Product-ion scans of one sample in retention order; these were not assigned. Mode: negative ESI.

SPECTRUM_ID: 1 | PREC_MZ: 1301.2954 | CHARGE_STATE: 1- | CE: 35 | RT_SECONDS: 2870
1256.9457(100%)
END

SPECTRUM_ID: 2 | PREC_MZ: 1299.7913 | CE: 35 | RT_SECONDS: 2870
605.2258(100%)
649.0399(8%)
1210.9080(14%)
1254.9377(11%)
END

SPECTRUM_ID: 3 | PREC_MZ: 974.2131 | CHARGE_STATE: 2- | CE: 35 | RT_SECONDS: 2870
325.3373(100%)
405.1335(14%)
505.4388(8%)
593.5464(39%)
595.1309(9%)
600.3437(16%)
605.2614(78%)
607.2119(68%)
625.4244(6%)
745.7040(6%)
777.7933(18%)
799.4557(5%)
939.7825(14%)
END

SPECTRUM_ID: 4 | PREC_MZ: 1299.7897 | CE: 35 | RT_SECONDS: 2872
605.2292(100%)
648.5681(9%)
1210.7184(8%)
1254.8896(7%)
END

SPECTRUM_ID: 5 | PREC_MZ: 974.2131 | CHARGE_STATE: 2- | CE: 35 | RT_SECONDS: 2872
325.4146(90%)
418.2134(8%)
520.6672(40%)
605.2468(100%)
851.6149(10%)
931.5505(27%)
END

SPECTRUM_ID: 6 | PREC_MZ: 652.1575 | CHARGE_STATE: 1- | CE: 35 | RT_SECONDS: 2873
444.3068(28%)
475.3517(14%)
481.3095(16%)
520.2585(15%)
531.4214(23%)
579.0781(16%)
590.4637(21%)
591.6092(45%)
607.0542(61%)
608.1829(100%)
610.1873(12%)
615.3770(15%)
633.3095(42%)
634.2875(39%)
END

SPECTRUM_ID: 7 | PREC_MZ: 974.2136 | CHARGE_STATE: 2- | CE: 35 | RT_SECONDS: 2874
325.2010(37%)
605.2473(100%)
663.2516(15%)
770.1520(39%)
917.4859(48%)
939.8105(25%)
END

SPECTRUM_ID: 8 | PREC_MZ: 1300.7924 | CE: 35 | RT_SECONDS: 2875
605.2343(100%)
606.2482(41%)
648.9683(7%)
1210.8704(9%)
1211.9473(11%)
1254.7361(6%)
1256.0364(12%)
END

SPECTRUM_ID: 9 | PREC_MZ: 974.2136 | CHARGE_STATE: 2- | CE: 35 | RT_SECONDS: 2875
325.1129(26%)
605.2552(100%)
799.5214(18%)
END

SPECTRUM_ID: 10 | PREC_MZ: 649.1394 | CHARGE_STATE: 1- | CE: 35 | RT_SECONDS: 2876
589.2975(4%)
605.3287(10%)
606.2131(7%)
607.2009(100%)
END

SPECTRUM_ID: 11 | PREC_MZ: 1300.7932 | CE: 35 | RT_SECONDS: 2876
605.1932(100%)
606.3255(94%)
648.9283(10%)
649.8984(6%)
1211.0900(5%)
1211.9392(17%)
1255.2305(5%)
1256.0126(16%)
END

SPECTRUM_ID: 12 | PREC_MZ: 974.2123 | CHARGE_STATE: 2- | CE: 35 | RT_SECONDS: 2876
325.4929(42%)
535.3964(34%)
605.2109(77%)
625.3913(100%)
744.0941(70%)
957.3149(68%)
END

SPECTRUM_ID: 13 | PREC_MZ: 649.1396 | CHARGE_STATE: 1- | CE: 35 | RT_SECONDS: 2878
605.3004(100%)
END

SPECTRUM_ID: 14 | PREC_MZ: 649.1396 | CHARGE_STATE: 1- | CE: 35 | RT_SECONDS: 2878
605.2220(12%)
606.2965(7%)
607.2448(100%)
615.3814(7%)
633.4775(4%)
END

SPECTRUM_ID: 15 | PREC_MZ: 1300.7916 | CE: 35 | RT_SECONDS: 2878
605.2054(100%)
606.2736(72%)
648.8361(6%)
649.9310(6%)
1211.1526(5%)
1211.8232(14%)
1255.8632(16%)
END

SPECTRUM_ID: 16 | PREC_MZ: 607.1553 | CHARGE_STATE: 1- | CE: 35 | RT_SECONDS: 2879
269.0704(96%)
270.0860(100%)
271.1853(22%)
312.1901(7%)
444.2739(9%)
473.2094(8%)
474.2153(47%)
475.2336(23%)
545.4821(9%)
546.2809(49%)
547.2531(23%)
563.3243(8%)
564.2955(81%)
565.2890(51%)
END

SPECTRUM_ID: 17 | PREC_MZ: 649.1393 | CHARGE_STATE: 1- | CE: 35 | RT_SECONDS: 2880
605.2745(100%)
END

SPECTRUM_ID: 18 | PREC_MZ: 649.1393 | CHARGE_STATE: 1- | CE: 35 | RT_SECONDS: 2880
571.4575(4%)
606.3535(9%)
607.2961(100%)
633.3016(9%)
END

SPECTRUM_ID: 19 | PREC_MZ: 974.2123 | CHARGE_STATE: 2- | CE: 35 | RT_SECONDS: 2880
325.2133(40%)
604.9208(100%)
605.5628(24%)
694.4428(6%)
723.4539(14%)
799.8619(15%)
800.5783(26%)
843.9056(15%)
945.6123(13%)
958.6315(5%)
END

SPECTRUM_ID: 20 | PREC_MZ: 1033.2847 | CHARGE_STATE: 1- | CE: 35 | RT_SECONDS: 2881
417.9326(10%)
545.9542(12%)
1010.3713(16%)
1013.0889(100%)
1014.3508(19%)
END

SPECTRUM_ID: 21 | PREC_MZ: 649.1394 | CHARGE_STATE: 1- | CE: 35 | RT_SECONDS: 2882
605.2426(100%)
END

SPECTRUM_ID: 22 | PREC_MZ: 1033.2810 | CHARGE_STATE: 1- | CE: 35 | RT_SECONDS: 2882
535.5059(10%)
681.2982(6%)
860.5447(15%)
917.2346(14%)
937.3259(9%)
1013.0916(100%)
1014.4629(23%)
END

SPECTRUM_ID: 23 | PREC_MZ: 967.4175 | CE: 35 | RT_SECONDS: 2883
439.0535(47%)
521.2023(85%)
669.5837(67%)
673.4842(32%)
754.7535(100%)
769.6182(54%)
791.7226(82%)
793.7104(79%)
801.5266(53%)
807.1287(53%)
875.7095(15%)
923.7029(64%)
949.2020(33%)
END

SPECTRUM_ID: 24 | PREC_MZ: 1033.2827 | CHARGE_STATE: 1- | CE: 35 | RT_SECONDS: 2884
559.3812(6%)
839.8083(6%)
857.8871(5%)
995.8296(13%)
1013.1035(100%)
1013.8822(31%)
END

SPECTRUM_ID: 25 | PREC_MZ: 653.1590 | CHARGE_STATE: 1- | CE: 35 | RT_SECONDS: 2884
357.1331(24%)
427.4202(12%)
434.4461(9%)
477.3920(9%)
490.1467(12%)
509.0007(21%)
527.4017(13%)
591.4377(23%)
593.5137(11%)
609.4059(18%)
617.2668(13%)
630.8636(11%)
634.3537(31%)
635.4520(100%)
END

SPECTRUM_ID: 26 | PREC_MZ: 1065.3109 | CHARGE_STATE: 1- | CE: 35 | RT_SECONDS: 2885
562.2700(100%)
1047.8511(25%)
END

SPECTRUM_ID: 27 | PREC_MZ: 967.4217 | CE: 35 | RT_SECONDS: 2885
559.4676(47%)
615.2649(55%)
761.1239(65%)
769.3122(100%)
789.6089(83%)
885.7952(13%)
923.5115(43%)
931.8533(47%)
END

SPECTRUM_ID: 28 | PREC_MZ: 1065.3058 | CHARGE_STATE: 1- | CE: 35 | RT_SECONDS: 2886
1033.3750(100%)
END

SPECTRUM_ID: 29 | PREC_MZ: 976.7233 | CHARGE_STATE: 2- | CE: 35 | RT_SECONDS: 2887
418.1291(100%)
446.0142(80%)
552.8132(26%)
587.4747(91%)
605.3721(61%)
681.7828(92%)
768.4798(55%)
769.5379(67%)
795.5447(92%)
799.1407(73%)
824.2889(55%)
931.4422(60%)
END

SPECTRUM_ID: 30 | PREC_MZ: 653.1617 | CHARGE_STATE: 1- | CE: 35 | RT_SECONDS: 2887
283.9877(10%)
357.1808(18%)
366.3837(6%)
477.3504(13%)
526.2529(10%)
527.3209(29%)
591.4921(19%)
593.1442(34%)
609.2604(41%)
615.5331(21%)
616.5490(11%)
617.3525(12%)
634.4664(11%)
635.3769(100%)
END

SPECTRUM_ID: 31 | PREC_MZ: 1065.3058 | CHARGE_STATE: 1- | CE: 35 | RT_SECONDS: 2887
791.6879(100%)
890.7791(35%)
END

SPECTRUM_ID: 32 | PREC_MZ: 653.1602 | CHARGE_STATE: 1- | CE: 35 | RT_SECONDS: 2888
326.8351(87%)
357.3161(27%)
481.4784(28%)
487.1816(32%)
521.5888(46%)
573.3306(45%)
579.3752(28%)
593.5334(30%)
608.5334(76%)
611.4612(35%)
615.2718(38%)
616.2809(40%)
634.3589(77%)
635.2415(100%)
END

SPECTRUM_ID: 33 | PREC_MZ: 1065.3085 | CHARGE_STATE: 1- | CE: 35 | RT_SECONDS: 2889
314.2899(100%)
END

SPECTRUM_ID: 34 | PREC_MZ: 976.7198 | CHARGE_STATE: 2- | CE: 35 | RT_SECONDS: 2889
325.3662(26%)
458.2831(41%)
606.1890(65%)
626.6292(57%)
652.6348(22%)
668.3159(16%)
843.2742(18%)
932.5984(100%)
958.3701(70%)
END

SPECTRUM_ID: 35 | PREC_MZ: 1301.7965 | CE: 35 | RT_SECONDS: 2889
481.3135(4%)
605.2659(45%)
606.2366(100%)
607.3152(49%)
1212.0355(12%)
1212.9614(15%)
1256.9183(27%)
END

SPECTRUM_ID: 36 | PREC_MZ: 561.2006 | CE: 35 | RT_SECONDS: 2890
176.2166(4%)
285.1849(20%)
298.1185(6%)
337.1341(6%)
355.0127(7%)
401.3065(10%)
423.3155(6%)
441.1283(4%)
500.6573(5%)
501.4374(100%)
517.2901(8%)
519.4666(27%)
522.0899(5%)
543.1987(5%)
END

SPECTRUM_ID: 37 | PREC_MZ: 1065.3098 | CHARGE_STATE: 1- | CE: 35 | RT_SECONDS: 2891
934.8463(30%)
985.7134(100%)
END

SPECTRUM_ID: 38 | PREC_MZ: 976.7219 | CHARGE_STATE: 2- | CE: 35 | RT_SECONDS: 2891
325.4582(74%)
326.2687(26%)
417.3866(52%)
431.2437(98%)
483.5104(96%)
535.4616(77%)
605.5753(37%)
616.3972(48%)
801.6230(48%)
850.2424(57%)
928.4755(100%)
931.8678(65%)
932.7795(78%)
954.1295(27%)
END

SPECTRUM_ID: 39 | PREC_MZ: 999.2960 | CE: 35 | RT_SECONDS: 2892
411.2791(17%)
429.1779(22%)
563.5312(16%)
737.3179(39%)
822.5631(46%)
823.4271(23%)
841.6138(19%)
911.8738(22%)
938.0664(100%)
943.7773(33%)
950.3650(46%)
955.3596(25%)
981.4191(26%)
990.1981(24%)
END

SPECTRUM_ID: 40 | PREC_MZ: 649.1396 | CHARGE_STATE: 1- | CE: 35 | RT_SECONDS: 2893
605.2324(38%)
606.2664(100%)
END

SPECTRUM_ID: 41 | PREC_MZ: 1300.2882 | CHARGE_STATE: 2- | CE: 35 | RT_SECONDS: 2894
1177.4611(100%)
END

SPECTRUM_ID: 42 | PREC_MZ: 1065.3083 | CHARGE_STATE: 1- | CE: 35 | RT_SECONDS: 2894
889.2661(100%)
930.2170(80%)
1048.8933(98%)
END

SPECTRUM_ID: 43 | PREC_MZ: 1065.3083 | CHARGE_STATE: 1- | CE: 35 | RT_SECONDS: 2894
368.2522(34%)
387.0195(24%)
431.3364(20%)
572.3745(13%)
711.5167(21%)
877.5028(13%)
889.6281(10%)
891.4828(36%)
907.4735(27%)
947.6244(26%)
981.4463(20%)
1004.9387(23%)
1022.3308(100%)
1049.5858(13%)
END

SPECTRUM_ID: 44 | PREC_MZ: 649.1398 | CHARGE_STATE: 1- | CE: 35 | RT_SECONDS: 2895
605.2617(100%)
606.2422(46%)
END

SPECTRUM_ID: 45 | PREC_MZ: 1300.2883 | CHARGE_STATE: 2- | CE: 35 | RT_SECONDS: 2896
1156.8845(100%)
1210.7991(45%)
1256.3082(30%)
END

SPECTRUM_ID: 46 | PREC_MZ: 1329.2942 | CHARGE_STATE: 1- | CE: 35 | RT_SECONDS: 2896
1197.9177(38%)
1310.3816(100%)
1311.5459(21%)
END

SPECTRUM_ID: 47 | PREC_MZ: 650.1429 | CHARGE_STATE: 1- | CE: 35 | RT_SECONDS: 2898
605.2048(100%)
606.2420(16%)
END

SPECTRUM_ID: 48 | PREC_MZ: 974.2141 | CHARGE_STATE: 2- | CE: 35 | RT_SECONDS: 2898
424.5406(31%)
457.3770(22%)
495.3118(38%)
563.5712(29%)
614.3211(23%)
631.3611(20%)
679.5243(35%)
797.6132(73%)
890.3309(31%)
926.2526(38%)
929.3355(78%)
930.0489(59%)
955.1634(100%)
957.2722(60%)
END

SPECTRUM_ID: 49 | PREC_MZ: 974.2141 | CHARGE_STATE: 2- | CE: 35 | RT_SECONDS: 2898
605.3257(100%)
648.8717(39%)
956.2136(5%)
1210.7687(5%)
1254.9541(5%)
1298.8934(94%)
END

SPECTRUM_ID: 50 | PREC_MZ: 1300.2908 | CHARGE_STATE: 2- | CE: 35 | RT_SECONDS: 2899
605.2674(100%)
648.8810(14%)
1106.7130(4%)
1211.0027(8%)
1255.0701(11%)
END

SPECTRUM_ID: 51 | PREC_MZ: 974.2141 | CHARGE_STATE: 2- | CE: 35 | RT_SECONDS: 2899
605.2275(100%)
606.4001(27%)
637.5713(11%)
648.8680(46%)
649.8581(10%)
833.4658(8%)
840.4982(9%)
841.4720(9%)
930.6533(9%)
945.2556(9%)
957.4642(11%)
1256.1218(13%)
1298.8937(55%)
1300.0219(88%)
END

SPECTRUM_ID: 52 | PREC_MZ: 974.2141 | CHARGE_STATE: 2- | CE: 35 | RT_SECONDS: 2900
382.9459(38%)
502.9055(25%)
635.5345(29%)
648.6642(28%)
679.5622(100%)
721.4009(38%)
779.8979(41%)
797.6237(67%)
798.8939(37%)
812.2836(35%)
843.4370(58%)
929.4614(42%)
955.6650(68%)
956.3078(79%)
END

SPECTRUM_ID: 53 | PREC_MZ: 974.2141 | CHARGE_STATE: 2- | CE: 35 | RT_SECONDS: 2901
563.4437(8%)
605.1651(100%)
648.8414(16%)
679.3897(7%)
798.3856(8%)
930.2863(8%)
937.9028(7%)
942.5344(9%)
952.3801(6%)
956.3823(13%)
1210.7170(7%)
1254.4695(9%)
1255.1360(20%)
1298.9642(73%)
END

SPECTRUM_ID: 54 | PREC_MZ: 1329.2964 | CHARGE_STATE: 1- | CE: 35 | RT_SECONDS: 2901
1285.7986(100%)
END

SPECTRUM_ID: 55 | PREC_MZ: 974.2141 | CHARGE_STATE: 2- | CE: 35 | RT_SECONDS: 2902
475.5496(7%)
605.3168(100%)
606.3380(59%)
648.9704(33%)
653.3871(8%)
680.6681(16%)
753.3824(9%)
799.3174(9%)
813.6794(9%)
833.3575(10%)
956.2327(14%)
957.4077(16%)
1299.1722(51%)
1300.0909(91%)
END

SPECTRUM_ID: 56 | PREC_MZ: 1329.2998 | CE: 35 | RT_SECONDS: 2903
1292.2766(100%)
END

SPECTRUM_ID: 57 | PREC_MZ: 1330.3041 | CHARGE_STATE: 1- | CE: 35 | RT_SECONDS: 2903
477.4641(42%)
1270.5176(100%)
1286.2362(26%)
END

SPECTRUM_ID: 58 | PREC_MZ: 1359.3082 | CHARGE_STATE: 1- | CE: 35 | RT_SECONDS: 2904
1315.5662(49%)
1340.7102(100%)
END

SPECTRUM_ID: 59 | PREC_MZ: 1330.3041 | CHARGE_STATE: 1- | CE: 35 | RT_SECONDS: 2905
503.3177(6%)
585.4072(6%)
605.2492(100%)
635.2651(97%)
677.5198(19%)
1241.0776(18%)
1283.8033(9%)
1311.1167(38%)
END

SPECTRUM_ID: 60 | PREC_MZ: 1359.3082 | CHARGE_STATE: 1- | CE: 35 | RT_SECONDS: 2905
1183.4393(100%)
END

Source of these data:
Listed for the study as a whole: Petroselinum crispum, blank sample
Acquired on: LTQ-FT (Thermo Fisher Scientific)
Sample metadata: organism: Petroselinum crispum; cultivar: Paramount; tissue: shoot; treatment: cultivation shelf grown, 15N labeled
Project: LC-MS analysis of parsley
Repository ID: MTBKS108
